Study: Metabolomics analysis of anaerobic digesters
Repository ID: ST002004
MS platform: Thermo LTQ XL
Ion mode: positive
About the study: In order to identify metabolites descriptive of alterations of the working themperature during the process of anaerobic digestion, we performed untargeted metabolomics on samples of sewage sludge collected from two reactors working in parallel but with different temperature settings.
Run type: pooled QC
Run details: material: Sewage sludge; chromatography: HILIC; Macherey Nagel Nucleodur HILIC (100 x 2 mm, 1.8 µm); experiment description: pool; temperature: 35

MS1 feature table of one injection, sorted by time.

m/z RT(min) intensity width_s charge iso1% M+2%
507.328 12.71 1.2e4 17 - - -
258.110 12.71 1.1e4 12 - - -
286.183 12.71 9.7e3 12 - - -
64.008 12.71 8.9e3 21 - - -
121.969 12.71 8.8e3 10 - - -
88.075 12.72 1.5e5 65 - - -
325.073 12.72 8.8e4 34 - - -
219.097 12.72 1.3e4 17 - - -
368.051 12.72 1.1e4 11 - - -
479.277 12.72 1.1e4 10 - - -
289.113 12.74 2.0e4 22 - - -
458.638 12.74 2.0e4 6 - - -
77.071 12.74 1.2e4 22 - - -
286.106 12.75 3.8e4 33 - - -
288.202 12.75 2.0e4 23 - - -
286.094 12.75 1.5e4 5 - - -
59.061 12.75 1.1e4 6 - - -
310.103 12.75 9.1e3 4 - - -
288.117 12.77 3.4e4 29 - - -
308.090 12.77 2.4e4 9 - - -
602.189 12.77 1.3e4 9 - - -
324.062 12.78 1.2e4 4 - - -
268.097 12.80 3.7e4 9 - - -
286.099 12.80 1.5e4 6 - - -
346.051 12.81 2.7e4 19 - - -
101.071 12.81 2.3e4 22 - - -
308.078 12.81 8.4e3 10 - - -
324.076 12.84 1.5e4 11 - - -
243.287 12.84 1.3e4 33 - - -
199.180 12.84 1.3e4 44 - - -
451.648 12.84 1.2e4 13 - - -
601.688 12.84 1.1e4 4 - - -
311.095 12.87 1.7e4 11 - - -
164.120 12.87 1.2e4 7 - - -
165.109 12.89 2.1e5 27 - - -
286.123 12.89 3.3e4 20 - - -
114.091 12.89 1.3e4 9 - - -
288.117 12.90 3.1e4 22 - - -
163.132 12.90 1.0e4 20 - - -
222.152 12.92 2.2e4 40 - - -
308.087 12.92 1.6e4 15 - - -
123.091 12.93 1.7e5 17 - - -
96.921 12.93 2.3e4 14 - - -
268.998 12.93 1.6e4 12 - - -
345.170 12.93 1.3e4 12 - - -
325.049 12.93 1.0e4 7 - - -
450.220 12.93 9.8e3 7 - - -
192.141 12.95 1.4e5 97 1 6 -
201.026 12.95 2.4e4 7 - - -
164.106 12.96 7.0e4 13 - - -
458.637 12.96 1.7e4 9 - - -
384.025 12.96 9.6e3 11 - - -
204.141 12.98 3.0e4 63 - - -
114.091 12.98 1.9e4 26 - - -
286.126 12.98 1.7e4 15 - - -
270.094 12.98 1.2e4 8 - - -
267.172 12.98 8.5e3 8 - - -
82.026 12.99 2.0e4 21 - - -
375.250 12.99 1.1e4 6 - - -
122.964 12.99 1.0e4 4 - - -
268.097 13.01 3.3e4 18 - - -
308.101 13.04 3.6e4 5 - - -
64.030 13.04 8.1e3 12 - - -
449.216 13.05 5.0e4 60 - - -
326.067 13.07 5.6e4 23 - - -
124.086 13.07 1.9e4 8 - - -
286.130 13.07 1.9e4 13 - - -
286.099 13.07 1.8e4 28 - - -
77.071 13.07 1.5e4 20 - - -
459.634 13.07 1.2e4 11 - - -
261.130 13.07 1.1e4 20 - - -
112.895 13.07 1.1e4 13 - - -
130.159 13.09 3.4e5 43 - - -
74.096 13.09 2.1e5 37 - - -
181.028 13.09 7.2e4 34 - - -
324.061 13.09 1.3e4 46 - - -
286.135 13.09 8.6e3 6 - - -
178.125 13.11 6.4e4 112 - - -
286.107 13.11 3.7e4 23 - - -
286.121 13.11 3.3e4 49 - - -
305.087 13.11 8.6e3 4 - - -
165.109 13.12 3.3e5 15 - - -
164.124 13.12 1.2e4 11 - - -
100.112 13.12 9.3e3 11 - - -
96.921 13.14 2.1e4 17 - - -
286.128 13.14 1.7e4 28 - - -
324.076 13.14 1.3e4 12 - - -
99.091 13.14 9.1e3 23 - - -
286.103 13.20 1.5e4 8 - - -
308.089 13.20 1.2e4 8 - - -
165.109 13.21 3.6e5 6 - - -
118.086 13.21 2.1e4 6 - - -
158.996 13.23 1.6e5 4 - - -
278.955 13.23 5.4e4 35 - - -
150.094 13.23 2.1e4 11 - - -
507.328 13.23 1.2e4 12 - - -
414.322 13.23 8.2e3 5 - - -
164.103 13.24 3.8e4 12 - - -
98.975 13.24 1.5e4 7 - - -
139.989 13.26 8.7e3 12 - - -
180.978 13.27 2.8e5 65 - - -
360.958 13.27 1.3e4 10 - - -
219.036 13.27 1.0e4 9 - - -
149.082 13.29 1.0e4 8 - - -
164.134 13.29 8.6e3 5 - - -
384.082 13.30 5.3e4 65 - - -
146.093 13.30 2.5e4 21 - - -
80.948 13.30 1.2e4 13 - - -
305.157 13.30 9.3e3 4 - - -
164.093 13.30 9.0e3 10 - - -
163.132 13.30 8.0e3 21 - - -
200.028 13.32 1.6e4 14 - - -
420.970 13.32 1.1e4 10 - - -
202.019 13.32 8.0e3 9 - - -
130.159 13.33 3.3e5 18 - - -
214.084 13.33 1.2e4 7 - - -
181.981 13.35 1.3e4 11 - - -
158.984 13.35 1.3e4 18 - - -
200.042 13.35 1.1e4 16 - - -
164.115 13.36 4.0e4 7 - - -
200.018 13.36 2.4e4 16 - - -
104.107 13.36 1.9e4 19 - - -
164.140 13.36 1.8e4 14 - - -
77.071 13.36 1.7e4 52 - - -
286.128 13.36 1.5e4 10 - - -
61.047 13.36 9.4e3 15 - - -
382.028 13.36 8.0e3 8 - - -
240.999 13.38 9.6e4 67 - - -
98.975 13.38 2.0e4 8 - - -
64.015 13.39 2.3e4 20 - - -
261.131 13.39 1.0e4 13 - - -
168.123 13.39 9.1e3 20 - - -
130.058 13.41 9.8e3 9 - - -
131.117 13.42 5.8e4 30 - - -
146.099 13.44 1.8e4 108 - - -
386.073 13.44 1.4e4 17 - - -
391.284 13.44 1.3e4 32 - - -
255.989 13.44 9.0e3 6 - - -
114.091 13.45 1.8e4 14 - - -
268.099 13.46 2.4e4 5 - - -
164.080 13.46 2.1e4 20 - - -
164.140 13.46 2.1e4 20 - - -
80.993 13.46 8.9e3 8 - - -
242.284 13.48 4.3e4 113 - - -
326.068 13.48 3.7e4 23 - - -
198.950 13.48 1.3e4 38 - - -
192.544 13.48 1.3e4 21 - - -
311.095 13.48 1.1e4 6 - - -
309.098 13.49 4.5e4 9 - - -
164.171 13.49 2.2e4 39 - - -
164.123 13.49 1.5e4 4 - - -
159.999 13.49 9.9e3 7 - - -
458.636 13.49 9.0e3 7 - - -
222.005 13.51 7.1e4 59 - - -
98.975 13.51 2.2e4 6 - - -
193.142 13.51 1.3e4 42 - - -
164.096 13.51 1.2e4 14 - - -
83.060 13.51 9.1e3 10 - - -
286.254 13.51 8.3e3 6 - - -
101.071 13.52 3.0e4 40 - - -
165.050 13.52 1.5e4 13 - - -
317.989 13.52 1.3e4 10 - - -
181.981 13.52 1.1e4 7 - - -
270.094 13.52 8.5e3 10 - - -
164.103 13.54 4.1e4 27 - - -
164.091 13.54 1.1e4 14 - - -
64.016 13.55 3.2e4 12 - - -
200.027 13.55 2.5e4 20 - - -
355.991 13.55 8.1e3 10 - - -
74.096 13.57 1.8e5 32 - - -
105.042 13.57 3.9e4 8 - - -
80.948 13.57 9.9e3 4 - - -
146.980 13.60 9.2e3 10 - - -
183.061 13.61 1.2e4 36 - - -
218.996 13.61 1.2e4 31 - - -
192.052 13.61 1.1e4 23 - - -
168.122 13.61 9.3e3 18 - - -
139.992 13.61 9.1e3 9 - - -
180.987 13.61 9.0e3 22 - - -
325.073 13.63 4.5e4 30 - - -
146.094 13.63 3.1e4 26 - - -
288.117 13.63 2.1e4 16 - - -
274.187 13.63 1.3e4 12 - - -
146.095 13.63 1.0e4 6 - - -
402.047 13.63 9.2e3 12 - - -
330.078 13.63 8.6e3 16 - - -
309.098 13.64 4.1e4 12 - - -
101.071 13.64 3.7e4 28 - - -
158.984 13.64 1.4e4 12 - - -
286.125 13.64 1.3e4 7 - - -
176.139 13.66 1.2e4 7 - - -
269.101 13.67 7.9e3 7 - - -
311.096 13.67 7.9e3 4 - - -
158.996 13.69 2.4e5 36 - - -
164.125 13.69 1.2e4 15 - - -
69.044 13.69 7.9e3 11 - - -
105.042 13.72 3.2e4 6 - - -
158.986 13.72 1.4e4 10 - - -
193.145 13.72 9.7e3 20 - - -
260.196 13.73 2.2e4 24 - - -
286.106 13.75 2.6e4 12 - - -
164.106 13.76 1.1e5 5 - - -
202.028 13.76 9.0e3 12 - - -
192.141 13.78 1.3e5 46 - - -
164.171 13.78 2.3e4 179 - - -
212.087 13.78 1.5e4 11 - - -
320.094 13.78 1.1e4 20 - - -
309.098 13.79 4.3e4 12 - - -
164.119 13.79 2.3e4 18 - - -
262.041 13.79 1.1e4 13 - - -
297.966 13.79 1.0e4 23 - - -
118.086 13.81 1.7e4 11 - - -
176.139 13.81 1.4e4 7 - - -
199.001 13.82 5.6e4 66 - - -
305.087 13.82 2.0e4 41 - - -
151.096 13.82 1.7e4 16 - - -
288.115 13.82 1.3e4 7 - - -
305.157 13.82 1.0e4 13 - - -
357.990 13.84 8.5e3 16 - - -
370.295 13.84 8.1e3 12 - - -
242.087 13.85 3.4e4 91 - - -
268.097 13.85 3.2e4 10 - - -
77.004 13.85 1.2e4 26 - - -
255.989 13.85 9.3e3 20 - - -
200.030 13.85 9.1e3 12 - - -
268.103 13.86 2.1e4 24 - - -
159.999 13.86 1.5e4 12 - - -
157.974 13.86 1.2e4 86 - - -
101.071 13.88 3.3e4 13 - - -
167.110 13.88 1.6e4 92 - - -
138.938 13.88 1.4e4 13 - - -
164.092 13.88 1.1e4 15 - - -
105.042 13.89 3.5e4 30 - - -
163.132 13.89 9.4e3 37 - - -
261.047 13.91 1.0e4 19 - - -
158.154 13.91 7.9e3 8 - - -
286.107 13.92 2.6e4 8 - - -
164.130 13.94 1.0e4 5 - - -
496.956 13.94 9.7e3 22 - - -
165.115 13.95 1.9e4 28 - - -
164.087 13.95 1.0e4 8 - - -
164.133 13.95 9.0e3 17 - - -
166.106 13.97 2.8e5 60 - - -
98.975 13.97 2.8e4 8 - - -
164.049 13.97 2.6e4 575 - - -
164.086 13.97 8.2e3 12 - - -
326.069 13.98 2.9e4 9 - - -
146.094 13.98 2.5e4 17 - - -
112.895 13.98 1.5e4 9 - - -
192.052 13.98 1.1e4 13 - - -
268.097 14.00 3.7e4 9 - - -
256.939 14.00 3.7e4 36 - - -
158.984 14.00 3.1e4 4 - - -
200.013 14.00 1.1e4 10 - - -
382.028 14.00 9.3e3 13 - - -
130.058 14.00 8.3e3 6 - - -
309.098 14.01 3.6e4 14 - - -
286.121 14.01 2.8e4 47 - - -
286.107 14.01 2.4e4 12 - - -
200.019 14.01 2.1e4 21 - - -
463.302 14.01 1.9e4 12 - - -
217.104 14.01 1.1e4 14 - - -
100.112 14.01 1.1e4 13 - - -
120.966 14.03 1.3e5 17 - - -
101.071 14.03 3.9e4 38 - - -
146.099 14.03 1.0e4 7 - - -
83.060 14.03 8.2e3 15 - - -
123.091 14.04 2.9e5 22 - - -
74.096 14.04 1.9e5 22 - - -
325.073 14.04 4.1e4 13 - - -
192.544 14.04 1.2e4 32 - - -
355.991 14.04 1.2e4 22 - - -
256.950 14.04 1.2e4 10 - - -
195.122 14.04 1.1e4 18 - - -
243.287 14.04 9.8e3 40 - - -
194.702 14.04 8.8e3 52 - - -
199.039 14.06 1.4e5 58 - - -
144.982 14.06 2.5e4 22 - - -
200.996 14.06 2.2e4 68 - - -
166.112 14.06 2.1e4 20 - - -
449.219 14.06 1.8e4 12 - - -
104.107 14.06 1.6e4 24 - - -
168.123 14.06 1.4e4 4 - - -
324.061 14.06 9.3e3 12 - - -
98.975 14.07 2.7e4 3 - - -
419.276 14.07 2.5e4 17 - - -
200.028 14.07 2.0e4 12 - - -
262.042 14.07 1.4e4 16 - - -
175.001 14.07 1.3e4 43 - - -
255.989 14.07 9.7e3 9 - - -
124.095 14.09 1.5e4 31 - - -
386.073 14.09 8.8e3 16 - - -
320.094 14.10 1.1e4 4 - - -
61.047 14.10 9.9e3 20 - - -
267.172 14.10 8.9e3 15 - - -
74.096 14.12 2.1e5 17 - - -
77.071 14.12 1.9e4 24 - - -
507.328 14.12 1.1e4 22 - - -
181.981 14.12 1.0e4 4 - - -
139.987 14.12 1.0e4 8 - - -
158.996 14.13 2.8e5 18 - - -
309.099 14.15 2.5e4 17 - - -
139.989 14.16 1.5e4 27 - - -
166.106 14.18 2.7e5 13 - - -
114.091 14.18 2.1e4 62 - - -
261.131 14.18 1.1e4 4 - - -
74.096 14.19 1.9e5 7 - - -
325.073 14.19 2.8e4 26 - - -
286.121 14.19 2.0e4 39 - - -
288.117 14.19 1.6e4 21 - - -
593.202 14.19 1.5e4 29 - - -
158.985 14.21 1.6e4 20 - - -
298.994 14.21 1.3e4 22 - - -
199.180 14.21 1.1e4 46 - - -
269.101 14.21 1.1e4 20 - - -
255.940 14.21 9.6e3 12 - - -
158.987 14.22 9.2e3 5 - - -
164.095 14.24 1.3e4 9 - - -
279.159 14.26 2.4e4 7 - - -
286.106 14.26 1.9e4 36 - - -
391.284 14.26 1.6e4 31 - - -
192.052 14.26 1.4e4 7 - - -
237.944 14.26 1.4e4 59 - - -
474.974 14.26 1.4e4 20 - - -
256.952 14.26 1.2e4 15 - - -
141.113 14.26 8.6e3 5 - - -
158.985 14.28 1.7e4 18 - - -
176.139 14.28 1.7e4 26 - - -
200.026 14.29 3.2e4 23 - - -
200.029 14.29 1.6e4 4 - - -
104.107 14.29 1.5e4 50 - - -
158.981 14.29 9.5e3 14 - - -
124.024 14.31 3.0e4 16 - - -
165.000 14.31 2.4e4 12 - - -
105.042 14.31 2.3e4 42 - - -
240.987 14.31 1.5e4 15 - - -
368.104 14.31 1.4e4 12 - - -
143.018 14.31 1.4e4 12 - - -
435.250 14.31 9.4e3 20 - - -
324.061 14.32 1.2e4 11 - - -
105.042 14.34 3.0e4 17 - - -
225.022 14.34 1.4e4 7 - - -
398.976 14.34 1.3e4 10 - - -
159.999 14.34 1.1e4 22 - - -
165.050 14.35 2.3e5 14 1 5 10
322.990 14.35 2.6e4 12 - - -
338.963 14.35 1.7e4 12 - - -
225.072 14.35 1.7e4 14 - - -
303.005 14.35 1.1e4 12 - - -
180.974 14.35 1.1e4 8 - - -
183.061 14.37 2.3e5 15 1 9 10
202.056 14.37 8.4e4 14 1 20 12
201.072 14.37 4.3e4 16 - - -
142.034 14.37 4.0e4 15 - - -
166.051 14.37 2.1e4 10 - - -
256.948 14.37 1.3e4 13 - - -
305.156 14.37 8.2e3 8 - - -
282.013 14.38 7.5e4 22 1 14 16
301.008 14.38 5.9e4 21 - - -
185.046 14.38 4.1e4 15 1 18 -
98.975 14.38 2.4e4 17 - - -
266.036 14.38 1.7e4 7 - - -
164.132 14.38 8.0e3 9 - - -
164.133 14.38 7.9e3 8 - - -
98.000 14.38 7.8e3 4 - - -
325.069 14.40 2.2e4 8 - - -
203.040 14.40 1.8e4 13 - - -
164.123 14.40 1.6e4 7 - - -
124.024 14.40 1.5e4 8 - - -
164.140 14.40 1.3e4 26 - - -
288.116 14.40 1.0e4 4 - - -
203.069 14.40 8.8e3 4 - - -
81.520 14.40 8.6e3 7 - - -
342.034 14.41 8.8e3 8 - - -
164.107 14.43 1.1e5 12 - - -
175.118 14.43 3.8e4 17 - - -
268.097 14.43 3.4e4 9 - - -
165.107 14.43 2.9e4 28 - - -
300.024 14.43 2.2e4 21 - - -
320.094 14.43 8.5e3 9 - - -
165.013 14.44 1.3e4 7 - - -
150.095 14.44 1.2e4 8 - - -
193.143 14.44 1.1e4 31 - - -
175.001 14.44 9.4e3 18 - - -
240.974 14.44 8.2e3 13 - - -
207.159 14.46 1.6e4 28 - - -
168.122 14.46 8.4e3 16 - - -
158.996 14.47 3.4e5 7 - - -
246.181 14.47 1.3e4 17 - - -
479.276 14.47 1.3e4 12 - - -
194.705 14.47 9.5e3 15 - - -
204.053 14.47 8.8e3 6 - - -
166.106 14.50 2.4e5 36 - - -
200.013 14.50 1.2e4 14 - - -
59.061 14.50 1.1e4 7 - - -
80.993 14.50 1.0e4 8 - - -
200.018 14.53 4.0e4 6 - - -
79.990 14.53 1.3e4 15 - - -
290.512 14.53 9.6e3 4 - - -
146.093 14.55 3.0e4 9 - - -
